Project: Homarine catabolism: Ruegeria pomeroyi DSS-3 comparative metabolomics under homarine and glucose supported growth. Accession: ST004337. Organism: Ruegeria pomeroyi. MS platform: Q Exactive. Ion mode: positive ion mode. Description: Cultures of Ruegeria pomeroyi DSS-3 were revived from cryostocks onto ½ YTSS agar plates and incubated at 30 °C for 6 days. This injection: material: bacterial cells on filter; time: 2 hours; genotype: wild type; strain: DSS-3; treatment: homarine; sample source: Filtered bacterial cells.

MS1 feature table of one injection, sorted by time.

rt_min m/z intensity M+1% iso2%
1.83 162.0914 3.4e4 - -
1.83 109.0652 2.8e4 - -
1.83 213.1599 2.5e4 - -
1.83 368.2430 2.5e4 - -
1.85 302.1963 1.4e5 - -
1.85 383.1036 7.7e4 - -
1.85 165.1124 6.0e4 - -
1.85 144.0809 5.7e4 - -
1.85 223.1541 3.8e4 - -
1.85 182.1389 3.4e4 - -
1.85 198.1280 3.1e4 - -
1.85 346.1860 2.5e4 - -
1.86 146.1177 1.7e5 - -
1.86 142.0976 1.4e5 - -
1.86 252.1165 5.6e4 - -
1.86 136.0619 5.6e4 - -
1.86 229.0407 3.7e4 - -
1.86 100.0510 3.3e4 - -
1.86 224.0853 3.2e4 - -
1.86 396.2742 2.0e4 - -
1.88 219.0571 1.4e5 - -
1.88 108.0812 1.2e5 - -
1.88 158.1177 9.3e4 - -
1.88 160.1333 5.8e4 - -
1.88 394.1709 5.1e4 - -
1.88 211.1442 4.7e4 - -
1.88 134.0966 3.7e4 - -
1.88 144.1020 3.5e4 - -
1.88 193.0267 3.5e4 - -
1.88 144.9275 3.2e4 - -
1.88 308.1339 3.1e4 - -
1.88 61.0485 2.6e4 - -
1.88 226.8809 2.4e4 - -
1.90 212.1646 9.9e4 - -
1.90 327.2015 5.1e4 - -
1.91 298.1566 3.1e4 - -
1.91 386.2023 2.3e4 - -
1.91 135.1170 2.3e4 - -
1.91 157.1337 2.2e4 - -
1.91 196.1545 2.1e4 - -
